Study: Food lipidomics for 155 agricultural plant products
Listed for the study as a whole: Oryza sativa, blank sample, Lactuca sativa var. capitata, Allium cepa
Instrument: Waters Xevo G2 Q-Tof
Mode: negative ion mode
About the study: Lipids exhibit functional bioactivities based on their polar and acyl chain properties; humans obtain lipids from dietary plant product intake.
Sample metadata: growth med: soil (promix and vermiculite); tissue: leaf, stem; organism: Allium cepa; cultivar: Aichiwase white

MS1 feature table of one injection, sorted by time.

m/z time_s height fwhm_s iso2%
669.458 644 4.8e2 3 -
137.011 644 3.0e2 2 -
673.469 645 2.5e2 1 -
693.454 645 4.9e2 3 -
485.281 645 2.9e2 2 -
324.709 645 3.6e2 2 -
322.719 645 3.4e2 5 -
226.897 645 2.0e2 2 -
119.945 646 4.9e2 2 -
320.717 646 4.6e2 2 -
697.479 646 3.6e2 6 -
142.881 646 6.0e2 1 -
144.875 646 3.6e2 2 -
951.501 646 8.2e2 2 -
669.449 646 7.0e2 3 -
101.936 646 2.7e2 3 -
123.057 646 3.1e2 2 -
110.035 646 2.6e2 2 -
756.442 647 4.2e2 2 -
938.521 647 2.6e2 1 -
257.820 647 2.3e2 2 -
671.463 647 6.6e2 2 -
146.961 647 3.1e2 1 -
672.483 647 2.7e2 3 -
130.037 647 2.1e2 2 -
937.537 647 5.0e2 2 -
670.451 647 3.4e2 3 -
219.848 647 3.2e2 2 -
245.948 647 2.1e2 2 -
187.942 648 2.4e2 6 -
113.035 648 2.5e2 1 -
939.552 648 2.2e2 2 -
322.714 648 6.2e2 2 -
162.838 648 2.2e2 2 -
697.490 649 3.2e2 2 -
134.035 649 2.6e2 2 -
952.514 649 2.1e2 2 -
320.721 649 4.8e2 3 -
257.823 649 3.2e2 3 -
696.469 649 4.5e2 2 -
938.536 650 3.9e2 6 -
754.431 650 2.6e2 1 -
182.842 650 2.4e2 2 -
324.715 650 2.1e2 3 -
691.436 650 2.0e2 5 -
142.880 650 4.2e2 1 -
195.811 651 3.9e2 5 -
324.967 651 2.2e2 2 -
223.832 651 2.1e2 2 -
485.290 651 2.7e2 2 -
101.933 651 2.4e2 2 -
322.713 651 3.4e2 3 -
157.930 651 2.6e2 2 -
146.964 651 2.4e2 1 -
182.839 652 2.9e2 1 -
318.716 652 4.0e2 1 -
693.453 652 4.6e2 6 -
139.007 652 2.1e2 3 -
144.879 653 3.5e2 2 -
197.810 653 3.3e2 3 -
197.806 653 5.4e2 3 -
696.475 653 2.7e2 2 -
219.844 654 3.3e2 3 -
199.806 654 3.2e2 2 -
324.715 654 2.4e2 2 -
199.803 654 4.8e2 2 -
187.942 654 5.0e2 3 -
492.113 654 4.4e2 2 -
670.453 654 2.6e2 2 -
138.024 655 2.4e2 1 -
693.443 655 4.7e2 2 -
937.528 655 3.9e2 2 -
694.456 655 2.6e2 3 -
669.444 655 7.1e2 4 -
221.842 655 3.3e2 1 -
697.473 655 3.2e2 2 -
219.850 656 4.6e2 2 -
673.486 656 5.3e2 2 -
123.052 656 4.4e2 2 -
182.839 656 3.0e2 2 -
696.464 656 4.7e2 3 -
261.888 656 3.8e2 1 -
245.950 657 3.6e2 3 -
136.047 657 3.2e2 5 -
124.051 657 2.8e2 2 -
953.523 657 2.5e2 2 -
195.811 657 4.3e2 3 -
257.822 657 2.1e2 1 -
144.882 658 4.4e2 3 -
324.716 658 2.8e2 2 -
672.469 658 5.1e2 3 -
669.459 658 4.4e2 1 -
938.539 658 2.6e2 3 -
139.008 658 2.2e2 2 -
219.845 659 3.0e2 1 -
695.470 659 7.9e2 5 -
951.497 659 3.6e2 2 -
101.935 659 3.6e2 1 -
670.452 659 2.8e2 1 -
106.039 659 2.2e2 3 -
693.449 659 3.4e2 3 -
136.053 660 2.6e2 3 -
144.878 660 3.6e2 2 -
195.809 660 3.6e2 3 -
221.841 660 2.1e2 3 -
669.452 660 4.7e2 3 -
937.540 660 4.4e2 3 -
219.854 660 2.3e2 2 -
182.837 661 4.1e2 2 -
324.713 661 2.8e2 2 -
673.482 661 2.4e2 1 -
691.429 662 2.3e2 2 -
134.035 662 3.2e2 3 -
150.065 662 2.7e2 3 -
693.456 662 3.6e2 4 -
219.842 663 5.2e2 2 -
123.056 663 2.4e2 7 -
324.712 663 2.3e2 2 -
144.879 663 4.7e2 3 -
697.487 663 2.7e2 3 -
197.807 663 5.4e2 2 -
106.043 664 3.8e2 2 -
673.475 664 2.2e2 3 -
485.286 664 2.2e2 2 -
195.811 664 3.1e2 3 -
199.807 664 2.3e2 1 -
142.884 665 3.9e2 3 -
952.516 665 2.3e2 8 -
672.479 665 4.0e2 2 -
318.716 665 3.5e2 3 -
697.473 666 3.7e2 3 -
695.457 666 7.8e2 2 -
669.448 666 4.6e2 3 -
907.889 666 4.2e2 8 -
182.838 667 2.1e2 3 -
195.808 667 3.0e2 4 -
907.878 667 5.4e2 2 -
320.715 667 4.0e2 6 -
219.844 667 2.9e2 3 -
695.473 668 8.1e2 5 -
144.884 668 5.1e2 1 -
693.456 668 3.1e2 2 -
134.893 668 2.5e2 2 -
485.291 668 3.2e2 2 -
197.803 668 2.3e2 3 -
148.049 668 2.2e2 5 -
909.903 668 6.5e2 1 -
142.879 668 3.7e2 2 -
101.934 669 2.2e2 2 -
938.527 669 2.2e2 3 -
124.051 670 2.6e2 1 -
195.811 670 6.2e2 2 -
322.715 670 4.5e2 14 -
670.455 670 3.6e2 3 -
106.041 671 3.4e2 3 -
939.538 671 2.0e2 2 -
282.912 671 4.2e2 2 -
696.471 671 4.0e2 4 -
937.517 671 3.3e2 2 -
137.009 671 3.3e2 4 -
324.709 671 3.0e2 3 -
318.714 672 2.2e2 2 -
146.963 672 5.1e2 2 -
693.452 672 2.7e2 2 -
136.050 672 2.1e2 3 -
669.447 673 7.0e2 2 -
101.933 673 2.1e2 4 -
120.054 674 2.8e2 1 -
937.529 674 5.7e2 2 -
142.883 674 2.8e2 6 -
137.003 674 2.6e2 3 -
492.105 674 2.5e2 1 -
952.525 674 2.2e2 2 -
672.474 675 4.3e2 5 -
430.634 675 2.4e2 2 -
699.508 675 2.4e2 1 -
127.052 675 3.7e2 4 -
754.418 675 2.3e2 3 -
320.714 676 6.7e2 2 -
148.053 676 2.9e2 2 -
146.963 676 2.9e2 2 -
693.440 676 2.1e2 2 -
322.714 676 5.8e2 3 -
670.454 676 2.6e2 4 -
221.836 676 2.5e2 3 -
187.940 677 2.3e2 5 -
324.713 677 2.8e2 3 -
697.476 677 4.5e2 4 -
286.748 677 2.2e2 2 -
221.843 678 3.7e2 3 -
938.539 678 3.0e2 4 -
195.812 678 4.7e2 2 -
672.465 678 4.5e2 4 -
123.055 678 2.7e2 5 -
670.463 678 2.5e2 2 -
937.537 679 3.6e2 2 -
734.470 679 3.9e2 2 -
182.838 679 2.4e2 2 -
699.494 680 2.4e2 3 -
106.040 680 4.8e2 2 -
